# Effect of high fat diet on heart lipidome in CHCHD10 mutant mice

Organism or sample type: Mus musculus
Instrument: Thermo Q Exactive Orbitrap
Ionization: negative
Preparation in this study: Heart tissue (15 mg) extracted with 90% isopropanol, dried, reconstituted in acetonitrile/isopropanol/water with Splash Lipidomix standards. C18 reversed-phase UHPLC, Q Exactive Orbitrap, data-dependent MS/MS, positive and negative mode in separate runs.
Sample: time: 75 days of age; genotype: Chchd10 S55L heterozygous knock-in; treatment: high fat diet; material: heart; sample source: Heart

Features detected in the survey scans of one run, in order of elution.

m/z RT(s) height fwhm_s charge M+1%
231.932 8 2.6e5 6 - -
834.531 8 1.3e5 5 1 50
362.876 8 1.2e5 6 1 23
494.791 10 1.1e5 5 1 26
465.787 10 9.3e4 5 - -
348.860 10 7.1e4 5 - -
656.717 10 6.8e4 4 - -
249.979 11 3.7e5 6 1 4
235.927 11 3.1e5 8 1 3
225.898 11 8.2e4 8 - -
239.950 11 7.7e4 6 - -
239.904 11 6.2e4 20 - -
338.860 12 1.6e5 18 - -
486.789 12 8.0e4 14 - -
340.855 12 5.3e4 18 1 18
232.764 14 1.6e5 10 - -
484.790 14 1.2e5 16 - -
234.762 14 1.1e5 9 - -
230.767 14 8.9e4 8 - -
468.818 14 7.3e4 21 - -
334.864 14 5.8e4 18 - -
336.859 15 4.2e5 15 - -
482.790 15 1.1e5 14 - -
207.919 15 9.4e4 21 - -
453.787 15 6.4e4 16 - -
307.857 16 2.1e5 16 - -
353.849 16 1.2e5 14 - -
326.831 16 1.0e5 15 1 13
324.847 16 7.6e4 15 - -
554.721 17 8.0e4 13 1 30
476.777 17 7.6e4 16 1 22
297.828 17 5.8e4 16 - -
320.887 19 1.4e5 49 - -
466.817 19 1.2e5 23 - -
1366.981 19 6.8e4 110 - -
214.880 24 8.5e4 47 - -
304.915 87 8.2e4 82 1 8
690.029 107 1.1e5 6 1 19
696.046 107 8.0e4 7 1 25
712.012 107 6.7e4 5 - -
727.983 107 5.8e4 5 - -
628.058 108 3.9e5 6 1 22
339.201 108 8.8e4 49 1 25
806.134 108 8.3e4 6 1 26
658.988 108 8.1e4 6 1 42
325.015 109 5.3e5 6 - -
565.049 109 3.6e5 7 1 21
613.141 109 3.3e5 6 1 18
542.070 109 1.9e5 6 1 11
560.081 109 1.5e5 7 - -
311.169 109 1.5e5 106 1 18
507.084 109 1.2e5 8 - -
629.136 109 1.1e5 6 - -
405.075 109 8.3e4 5 - -
536.070 109 7.7e4 7 - -
555.088 109 7.2e4 10 - -
662.103 109 6.5e4 6 - -
827.270 109 6.3e4 6 1 43
297.154 109 6.1e4 104 - -
539.114 109 5.4e4 5 - -
233.155 109 5.4e4 108 - -
586.097 111 6.2e5 6 1 21
336.017 111 5.3e5 6 1 8
362.051 111 4.1e5 7 - -
536.115 111 3.5e5 5 - -
421.076 111 3.3e5 5 - -
445.054 111 3.0e5 6 1 14
231.932 111 2.9e5 7 - -
239.035 111 2.7e5 5 - -
553.129 111 2.6e5 5 - -
353.049 111 2.4e5 5 - -
253.050 111 2.3e5 5 - -
695.087 111 1.9e5 5 - -
230.151 111 1.5e5 6 - -
665.216 111 1.3e5 6 1 28
428.027 111 1.2e5 6 - -
446.099 111 9.5e4 6 - -
369.043 111 9.4e4 5 - -
1165.991 111 9.1e4 109 - -
686.143 111 8.3e4 6 - -
366.027 111 8.0e4 9 - -
711.221 111 7.5e4 6 - -
313.045 111 7.0e4 5 - -
728.154 111 6.9e4 6 - -
662.158 111 5.5e4 6 - -
571.130 111 5.4e4 5 - -
560.140 111 5.4e4 5 - -
330.047 112 6.3e5 7 - -
337.078 112 5.2e5 5 - -
225.100 112 3.2e5 5 - -
300.040 112 2.8e5 4 - -
325.108 112 2.8e5 6 - -
308.099 112 2.6e5 5 1 13
323.029 112 2.4e5 11 - -
582.192 112 1.8e5 6 - -
611.146 112 1.8e5 7 1 22
289.034 112 1.7e5 6 - -
300.049 112 1.7e5 7 - -
236.024 112 1.6e5 4 - -
299.038 112 1.5e5 5 - -
254.034 112 1.4e5 5 - -
302.055 112 1.4e5 5 - -
290.173 112 1.4e5 6 - -
274.178 112 1.3e5 6 - -
322.045 112 1.1e5 14 - -
665.793 112 1.1e5 6 2 63
308.073 112 1.1e5 13 - -
378.098 112 8.7e4 13 - -
549.168 112 8.1e4 5 - -
423.102 112 8.0e4 6 - -
258.039 112 7.1e4 5 - -
357.999 112 6.6e4 7 - -
293.177 112 6.1e4 109 - -
1266.988 112 5.8e4 108 - -
229.012 113 5.8e5 19 - -
302.102 113 4.6e5 7 - -
383.115 113 2.5e5 9 - -
324.094 113 2.5e5 12 - -
307.081 113 2.2e5 14 - -
340.989 113 1.7e5 6 - -
307.115 113 1.2e5 6 - -
644.031 113 9.1e4 5 1 40
241.092 113 8.1e4 6 - -
242.080 114 4.5e5 9 - -
369.022 114 4.0e5 8 - -
452.984 114 1.5e5 5 - -
248.961 114 1.5e5 9 - -
414.044 114 1.3e5 7 - -
342.984 114 1.3e5 12 - -
430.018 114 1.2e5 8 - -
218.011 114 1.1e5 6 - -
297.000 114 9.6e4 6 - -
312.974 114 8.6e4 5 - -
437.010 114 6.9e4 7 - -
384.996 115 6.0e5 9 - -
344.033 115 5.9e5 8 - -
328.059 115 3.8e5 8 - -
280.909 115 3.4e5 5 - -
264.935 115 2.8e5 6 - -
258.062 115 2.2e5 7 - -
296.883 115 1.7e5 5 - -
336.026 115 1.5e5 8 - -
349.999 115 1.4e5 5 - -
380.972 115 1.1e5 6 - -
387.115 115 1.1e5 12 - -
320.052 115 1.1e5 6 - -
382.101 115 1.0e5 9 - -
233.985 115 9.9e4 5 - -
229.023 116 5.7e5 9 - -
357.089 116 5.5e5 13 - -
313.113 116 5.2e5 5 - -
359.918 116 3.9e5 7 - -
203.995 116 3.4e5 7 - -
272.087 116 3.2e5 5 - -
218.994 116 3.1e5 7 - -
284.042 116 2.7e5 9 - -
343.944 116 2.4e5 7 - -
377.086 116 2.4e5 6 - -
217.036 116 2.3e5 6 - -
349.889 116 2.3e5 6 - -
365.973 116 2.2e5 5 - -
282.011 116 2.1e5 5 - -
267.963 116 2.0e5 7 - -
429.127 116 2.0e5 9 - -
310.126 116 2.0e5 7 - -
251.990 116 2.0e5 8 - -
443.880 116 1.9e5 6 - -
427.905 116 1.9e5 6 - -
381.947 116 1.9e5 6 - -
512.970 116 1.8e5 5 - -
206.104 116 1.6e5 9 - -
365.991 116 1.6e5 6 - -
297.985 116 1.5e5 8 - -
365.863 116 1.4e5 5 - -
266.038 116 1.4e5 7 - -
449.934 116 1.4e5 7 - -
257.935 116 1.4e5 7 - -
370.941 116 1.3e5 8 - -
290.034 116 1.3e5 9 - -
205.992 116 1.2e5 6 - -
381.110 116 1.2e5 9 - -
297.011 116 1.2e5 6 - -
424.924 116 1.2e5 6 - -
220.992 116 1.1e5 7 - -
373.972 116 8.7e4 7 - -
216.022 116 8.4e4 9 - -
230.007 116 7.7e4 10 - -
412.020 116 7.5e4 6 - -
280.995 116 7.3e4 12 - -
427.993 116 7.3e4 9 - -
302.956 116 7.2e4 9 - -
299.074 116 6.8e4 12 - -
352.053 116 6.5e4 7 - -
360.911 118 5.8e5 6 - -
283.114 118 5.6e5 8 - -
513.962 118 4.2e5 6 - -
251.032 118 4.2e5 5 - -
510.011 118 3.9e5 7 - -
267.006 118 3.7e5 7 - -
265.048 118 3.7e5 5 - -
444.982 118 3.4e5 6 - -
525.879 118 3.3e5 6 - -
366.965 118 3.3e5 6 - -
222.098 118 3.2e5 8 - -
286.061 118 3.2e5 12 - -
418.870 118 3.1e5 5 - -
285.113 118 3.0e5 8 - -
281.021 118 2.9e5 5 - -
352.122 118 2.9e5 6 - -
438.927 118 2.9e5 7 - -
529.936 118 2.9e5 3 - -
350.992 118 2.8e5 6 - -
284.099 118 2.7e5 7 - -
214.049 118 2.6e5 9 - -
509.943 118 2.6e5 5 - -
233.078 118 2.6e5 5 - -
224.959 118 2.4e5 6 - -
255.009 118 2.4e5 3 - -
469.047 118 2.4e5 9 - -
434.953 118 2.4e5 5 - -
346.934 118 2.3e5 3 - -
399.100 118 2.3e5 9 - -
518.915 118 2.2e5 7 - -
428.898 118 2.2e5 8 - -
375.892 118 2.1e5 6 - -
502.984 118 2.1e5 7 - -
670.879 118 2.1e5 3 - -
228.064 118 2.0e5 15 - -
294.017 118 1.9e5 7 - -
522.889 118 1.9e5 7 - -
461.084 118 1.9e5 5 - -
315.025 118 1.9e5 7 - -
471.004 118 1.8e5 5 - -
278.043 118 1.8e5 8 - -
453.073 118 1.7e5 6 - -
494.037 118 1.7e5 9 - -
376.009 118 1.6e5 6 - -
496.844 118 1.6e5 5 - -
329.087 118 1.6e5 7 - -
250.021 118 1.5e5 7 - -
486.967 118 1.5e5 8 - -
480.870 118 1.4e5 6 - -
376.020 118 1.4e5 6 - -
406.020 118 1.4e5 6 - -
368.963 118 1.4e5 7 - -
591.979 118 1.4e5 6 - -
414.960 118 1.4e5 8 - -
353.027 118 1.4e5 7 - -
518.958 118 1.3e5 6 - -
314.097 118 1.3e5 6 - -
368.026 118 1.2e5 8 - -
492.955 118 1.2e5 7 - -
459.982 118 1.2e5 6 - -
491.030 118 7.8e4 7 - -
220.029 118 7.2e4 8 - -
612.921 119 6.3e5 6 - -
456.002 119 6.3e5 6 - -
507.908 119 6.1e5 6 - -
413.143 119 5.3e5 7 - -
330.999 119 5.3e5 7 - -
440.029 119 5.3e5 7 - -
418.001 119 5.1e5 5 - -
304.071 119 5.0e5 7 - -
580.972 119 4.8e5 6 - -
344.937 119 4.8e5 6 - -
406.938 119 4.8e5 6 - -
343.004 119 4.7e5 6 - -
314.088 119 4.6e5 8 - -
523.882 119 4.5e5 6 - -
346.973 119 4.5e5 7 - -
509.904 119 4.4e5 5 - -
252.055 119 4.2e5 9 - -
217.030 119 4.1e5 6 - -
517.937 119 4.1e5 5 - -
361.021 119 4.0e5 6 - -
523.992 119 3.8e5 6 - -
503.977 119 3.7e5 6 - -
488.003 119 3.6e5 6 - -
491.934 119 3.6e5 5 - -
258.075 119 3.5e5 8 - -
403.047 119 3.3e5 7 - -
598.944 119 3.2e5 6 - -
354.966 119 3.2e5 7 - -
740.012 119 3.0e5 5 - -
462.058 119 3.0e5 6 - -
466.123 119 2.9e5 7 - -
569.908 119 2.9e5 7 - -
614.918 119 2.9e5 5 - -
421.994 119 2.8e5 9 - -
491.981 119 2.8e5 5 - -
411.993 119 2.8e5 6 - -
269.055 119 2.7e5 6 - -
565.045 119 2.7e5 6 - -
295.001 119 2.7e5 7 - -
410.127 119 2.7e5 6 - -
451.947 119 2.7e5 6 - -
505.974 119 2.6e5 6 - -
460.956 119 2.6e5 6 - -
581.019 119 2.6e5 6 - -
446.085 119 2.5e5 5 - -
288.076 119 2.4e5 6 - -
435.971 119 2.4e5 6 - -
515.960 119 2.4e5 5 - -
422.953 119 2.4e5 5 - -
424.056 119 2.3e5 5 - -
477.058 119 2.1e5 3 - -
362.908 119 2.1e5 7 - -
384.037 119 2.1e5 9 - -
539.966 119 2.1e5 6 - -
454.902 119 2.0e5 6 - -
493.970 119 2.0e5 5 - -
755.986 119 1.9e5 6 - -
661.004 119 1.9e5 5 - -
759.916 119 1.8e5 5 - -
408.994 119 1.6e5 7 - -
743.944 119 1.4e5 6 - -
345.046 119 1.4e5 7 - -
299.097 119 1.4e5 8 - -
509.026 119 1.4e5 7 - -
383.049 119 1.3e5 7 - -
264.028 119 8.0e4 6 - -
500.027 119 7.4e4 6 - -
268.071 120 6.5e5 8 - -
498.032 120 5.8e5 7 - -
347.113 120 5.5e5 7 - -
389.132 120 5.4e5 7 - -
380.082 120 5.3e5 5 - -
243.966 120 5.3e5 8 - -
352.082 120 5.1e5 6 - -
336.092 120 5.0e5 6 - -
573.111 120 4.8e5 7 - -
472.055 120 4.7e5 9 - -
499.052 120 4.6e5 5 - -
398.143 120 4.6e5 7 - -
543.063 120 4.4e5 5 - -
451.099 120 4.2e5 7 - -
403.006 120 4.1e5 8 - -
514.006 120 4.0e5 7 - -
348.105 120 3.7e5 5 - -
434.996 120 3.7e5 7 - -
583.096 120 3.6e5 6 - -
452.083 120 3.5e5 7 - -
504.087 120 3.4e5 6 - -
505.107 120 3.3e5 5 - -
327.030 120 3.3e5 6 - -
521.034 120 3.3e5 5 - -
376.994 120 3.1e5 7 - -
718.030 120 3.1e5 6 - -
599.069 120 3.1e5 6 - -
520.060 120 3.1e5 7 - -
431.091 120 3.0e5 9 - -
251.018 120 3.0e5 7 - -
347.071 120 3.0e5 5 - -
455.030 120 3.0e5 5 - -
680.073 120 2.9e5 5 - -
422.911 120 2.8e5 7 - -
345.098 120 2.7e5 5 - -
581.993 120 2.6e5 6 - -
265.995 120 2.6e5 9 - -
668.078 120 2.5e5 6 - -
618.976 120 2.4e5 5 - -
547.926 120 2.4e5 6 - -
603.002 120 2.4e5 6 - -
557.136 120 2.2e5 5 - -
509.970 120 2.1e5 6 - -
585.881 120 2.1e5 7 - -
471.071 120 2.1e5 8 - -
354.027 120 2.0e5 6 - -
666.948 120 2.0e5 6 - -
330.070 120 2.0e5 9 - -
533.911 120 1.9e5 8 - -
323.060 120 1.7e5 5 - -
225.062 120 1.7e5 9 - -
550.002 120 1.6e5 6 - -
660.169 120 1.6e5 5 - -
597.968 120 1.5e5 6 - -
315.072 120 1.5e5 8 - -
466.021 120 1.4e5 3 - -
364.092 120 1.4e5 6 - -
343.037 120 1.2e5 5 - -
316.982 120 9.7e4 13 - -
304.063 120 8.2e4 5 - -
439.053 120 7.7e4 7 - -
712.973 120 7.3e4 6 - -
365.051 121 6.2e5 8 - -
312.095 121 4.5e5 9 - -
372.105 121 4.3e5 5 - -
283.069 121 4.2e5 7 - -
302.066 121 2.9e5 6 - -
308.099 121 2.4e5 5 - -
523.158 121 2.1e5 5 - -
387.032 121 2.1e5 7 - -
236.478 121 2.1e5 7 - -
528.021 121 1.5e5 3 - -
334.082 121 1.5e5 5 - -
237.092 121 1.4e5 5 - -
698.126 121 1.1e5 3 - -
298.024 122 5.8e5 8 - -
316.034 122 4.5e5 6 - -
347.059 122 2.5e5 16 - -
